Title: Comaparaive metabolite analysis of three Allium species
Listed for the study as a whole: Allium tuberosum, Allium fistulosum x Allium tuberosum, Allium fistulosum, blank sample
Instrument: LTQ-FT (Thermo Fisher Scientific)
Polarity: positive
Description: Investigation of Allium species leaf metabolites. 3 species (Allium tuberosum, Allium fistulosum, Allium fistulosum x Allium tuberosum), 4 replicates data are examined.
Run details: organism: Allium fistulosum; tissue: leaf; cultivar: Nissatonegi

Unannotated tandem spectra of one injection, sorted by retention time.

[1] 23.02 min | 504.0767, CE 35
414.974 (100%)  413.999 (36%)  413.001 (61%)  374.961 (2%)  341.039 (2%)  325.217 (4%)  324.149 (2%)  323.146 (13%)  311.142 (4%)  175.186 (4%)

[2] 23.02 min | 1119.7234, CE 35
1101.080 (41%)  1083.482 (28%)  1073.063 (61%)  1060.735 (100%)  1045.181 (83%)  1040.442 (34%)  973.812 (39%)  944.249 (28%)  936.544 (33%)  781.479 (15%)  777.299 (9%)  734.324 (10%)

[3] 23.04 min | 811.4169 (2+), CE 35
1222.582 (5%)  1221.557 (6%)  1166.613 (3%)  1165.551 (9%)  1164.527 (16%)  1066.601 (4%)  1065.495 (7%)  994.457 (4%)  801.657 (8%)  794.098 (4%)  793.102 (6%)  789.087 (4%)  788.132 (24%)  737.490 (20%)  736.570 (100%)  728.586 (2%)  727.839 (4%)  723.486 (4%)  722.549 (13%)  680.919 (11%)  680.099 (53%)  671.630 (2%)  666.504 (10%)  665.806 (9%)  456.297 (2%)

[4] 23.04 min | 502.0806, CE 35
413.011 (100%)

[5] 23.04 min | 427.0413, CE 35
412.188 (18%)  410.983 (100%)  409.345 (3%)  408.469 (4%)  404.088 (3%)  398.414 (2%)  396.167 (3%)  394.980 (4%)  385.849 (2%)  382.983 (4%)  381.087 (3%)  366.080 (3%)  354.140 (3%)  340.980 (3%)  324.893 (2%)  279.230 (3%)  278.156 (11%)

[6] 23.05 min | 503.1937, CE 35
414.050 (100%)  413.065 (25%)  325.152 (5%)  323.181 (17%)  311.052 (3%)  175.119 (4%)

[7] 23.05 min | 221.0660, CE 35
211.964 (10%)  211.237 (11%)  210.115 (4%)  205.008 (18%)  203.129 (39%)  200.004 (35%)  198.023 (3%)  194.971 (9%)  192.912 (54%)  190.901 (8%)  179.916 (3%)  179.128 (8%)  178.037 (2%)  177.094 (100%)  175.088 (68%)  172.983 (2%)  165.140 (12%)  162.936 (6%)  161.145 (7%)  157.087 (2%)  151.122 (9%)  149.013 (2%)  137.145 (5%)  135.140 (2%)  130.906 (4%)  130.113 (2%)  121.054 (2%)  107.055 (4%)

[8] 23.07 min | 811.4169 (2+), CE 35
1222.612 (5%)  1221.539 (6%)  1166.564 (4%)  1165.522 (10%)  1164.531 (14%)  1066.552 (5%)  1065.493 (8%)  994.436 (3%)  801.944 (5%)  793.558 (7%)  789.108 (3%)  788.121 (16%)  737.548 (14%)  736.594 (100%)  728.189 (3%)  727.440 (3%)  722.669 (14%)  681.019 (7%)  680.112 (46%)  666.568 (8%)  665.839 (7%)  538.279 (2%)  456.231 (2%)

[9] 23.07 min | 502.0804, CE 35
413.048 (100%)

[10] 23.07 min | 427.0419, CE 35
417.225 (2%)  411.975 (24%)  410.920 (100%)  409.295 (10%)  408.261 (7%)  397.124 (3%)  396.165 (5%)  395.265 (6%)  371.246 (3%)  322.065 (2%)  307.077 (2%)  279.242 (4%)  278.119 (14%)

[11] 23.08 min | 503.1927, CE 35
414.003 (100%)  412.998 (25%)  325.281 (2%)  323.145 (7%)  311.183 (3%)  175.204 (3%)

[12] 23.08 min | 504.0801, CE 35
415.049 (100%)  414.206 (24%)  413.067 (100%)  374.898 (3%)  323.166 (6%)  311.119 (2%)  175.173 (3%)

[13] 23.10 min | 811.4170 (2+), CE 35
1223.700 (3%)  1222.581 (8%)  1221.549 (11%)  1166.616 (5%)  1165.584 (16%)  1164.570 (30%)  1136.689 (2%)  1066.535 (9%)  1065.508 (12%)  995.503 (3%)  994.536 (8%)  801.764 (11%)  794.086 (5%)  793.207 (12%)  792.358 (3%)  789.088 (8%)  788.115 (33%)  780.989 (4%)  737.896 (8%)  737.043 (90%)  736.351 (100%)  727.820 (5%)  723.708 (3%)  722.672 (24%)  680.500 (58%)  679.853 (52%)  671.168 (3%)  667.023 (5%)  665.999 (23%)  538.292 (4%)  456.215 (2%)  438.913 (4%)  421.205 (2%)  308.207 (3%)  251.276 (2%)

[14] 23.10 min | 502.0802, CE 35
413.020 (100%)

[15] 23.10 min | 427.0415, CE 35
412.028 (14%)  410.997 (100%)  409.221 (5%)  408.485 (2%)  398.985 (3%)  397.077 (3%)  395.727 (3%)  395.005 (4%)  391.199 (3%)  382.993 (5%)  380.206 (3%)  367.983 (3%)  354.061 (2%)  352.117 (3%)  278.192 (17%)

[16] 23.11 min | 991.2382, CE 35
973.212 (6%)  972.234 (8%)  963.399 (6%)  957.719 (3%)  955.491 (8%)  948.712 (4%)  943.489 (7%)  940.421 (5%)  935.009 (4%)  920.556 (4%)  912.448 (3%)  909.740 (15%)  909.089 (9%)  889.349 (3%)  881.310 (3%)  873.205 (4%)  829.517 (12%)  828.834 (27%)  827.942 (15%)  744.229 (5%)  719.764 (7%)  667.155 (4%)  653.283 (5%)  651.631 (6%)  651.028 (2%)  648.725 (4%)  621.855 (3%)  541.354 (7%)  524.406 (3%)  521.417 (10%)  463.044 (100%)  447.431 (4%)  414.076 (5%)  366.656 (12%)  331.258 (8%)  287.291 (15%)

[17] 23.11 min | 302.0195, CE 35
284.051 (4%)  283.217 (2%)  260.962 (100%)  256.067 (2%)

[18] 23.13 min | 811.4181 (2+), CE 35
1358.682 (2%)  1223.677 (3%)  1222.616 (8%)  1221.580 (12%)  1166.553 (5%)  1165.429 (17%)  1164.444 (25%)  1067.570 (2%)  1066.510 (7%)  1065.411 (11%)  995.552 (3%)  994.419 (6%)  801.706 (11%)  793.590 (12%)  792.929 (5%)  788.930 (8%)  788.065 (26%)  737.932 (6%)  737.036 (88%)  736.366 (100%)  728.156 (7%)  727.317 (3%)  723.428 (6%)  722.632 (19%)  681.019 (15%)  680.036 (71%)  667.143 (3%)  666.078 (21%)  626.383 (2%)  538.258 (4%)  456.324 (3%)  439.259 (3%)  308.292 (4%)

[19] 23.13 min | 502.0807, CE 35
413.010 (100%)

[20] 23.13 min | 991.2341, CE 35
975.966 (3%)  973.415 (2%)  971.098 (4%)  959.025 (7%)  954.895 (6%)  946.323 (3%)  902.824 (4%)  838.698 (7%)  837.053 (2%)  833.079 (5%)  829.313 (4%)  828.700 (54%)  684.021 (4%)  680.411 (2%)  659.268 (4%)  600.008 (5%)  557.258 (4%)  499.220 (3%)  476.500 (2%)  463.073 (100%)  325.139 (5%)  287.111 (28%)

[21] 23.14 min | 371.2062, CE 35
355.101 (100%)  354.188 (5%)  353.023 (48%)  348.971 (2%)  347.014 (3%)  344.142 (2%)  339.004 (8%)  329.975 (3%)  327.031 (3%)  325.015 (3%)  305.185 (2%)  297.242 (3%)  269.207 (2%)  209.110 (49%)  191.230 (22%)  163.187 (3%)

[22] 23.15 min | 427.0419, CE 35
412.043 (13%)  410.986 (100%)  409.241 (17%)  408.217 (11%)  397.163 (2%)  395.047 (5%)  385.007 (3%)  383.166 (9%)  382.072 (8%)  380.424 (3%)  341.106 (2%)  338.661 (3%)  337.372 (3%)  306.948 (4%)  278.156 (16%)  265.138 (5%)  264.157 (8%)  263.142 (7%)  245.049 (3%)  219.017 (2%)

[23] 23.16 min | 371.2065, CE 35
361.893 (2%)  355.097 (45%)  353.116 (33%)  343.089 (3%)  339.060 (4%)  325.130 (5%)  290.869 (3%)  253.282 (3%)  209.106 (100%)  173.207 (3%)  151.178 (3%)  149.148 (4%)  147.166 (3%)

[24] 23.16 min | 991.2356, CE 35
969.784 (2%)  960.712 (3%)  912.482 (5%)  828.811 (52%)  811.055 (2%)  768.751 (3%)  653.094 (5%)  553.328 (2%)  473.031 (3%)  463.016 (100%)  445.110 (2%)  366.826 (8%)  338.328 (3%)  287.075 (30%)

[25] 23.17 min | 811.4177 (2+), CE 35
1222.562 (4%)  1221.544 (5%)  1166.546 (4%)  1165.556 (11%)  1164.521 (17%)  1066.546 (5%)  1065.477 (7%)  995.392 (2%)  994.473 (5%)  801.695 (7%)  793.878 (3%)  793.228 (10%)  789.028 (6%)  788.126 (18%)  737.479 (21%)  736.582 (100%)  728.092 (6%)  723.447 (3%)  722.610 (11%)  681.048 (8%)  680.045 (50%)  666.419 (7%)  665.817 (7%)  308.242 (3%)

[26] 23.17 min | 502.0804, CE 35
413.031 (100%)

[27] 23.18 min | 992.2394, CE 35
979.375 (22%)  954.738 (3%)  907.107 (9%)  901.094 (3%)  889.390 (3%)  870.548 (7%)  861.516 (2%)  829.919 (19%)  828.942 (100%)  827.675 (5%)  825.739 (2%)  783.527 (4%)  653.634 (2%)  650.367 (3%)  626.377 (3%)  611.044 (4%)  583.697 (4%)  556.301 (9%)  464.131 (16%)  463.163 (93%)  367.227 (10%)  288.310 (8%)  287.229 (49%)

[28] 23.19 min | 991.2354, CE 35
912.593 (6%)  901.980 (4%)  862.226 (4%)  829.134 (18%)  828.453 (41%)  815.107 (5%)  803.361 (6%)  788.747 (6%)  767.061 (3%)  613.004 (2%)  515.049 (3%)  463.135 (100%)  367.091 (2%)  287.067 (29%)

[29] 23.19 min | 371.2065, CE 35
356.092 (3%)  355.078 (65%)  353.141 (23%)  344.069 (2%)  339.027 (4%)  327.069 (8%)  324.989 (6%)  317.773 (2%)  314.236 (3%)  296.686 (5%)  295.873 (2%)  267.087 (6%)  258.872 (3%)  251.017 (2%)  228.072 (2%)  209.072 (100%)  191.094 (38%)  162.198 (4%)  148.194 (3%)

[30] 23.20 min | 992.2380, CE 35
974.316 (2%)  859.880 (3%)  829.865 (10%)  829.070 (25%)  828.420 (40%)  760.433 (3%)  625.137 (2%)  464.073 (3%)  463.084 (100%)  307.332 (2%)  287.117 (30%)
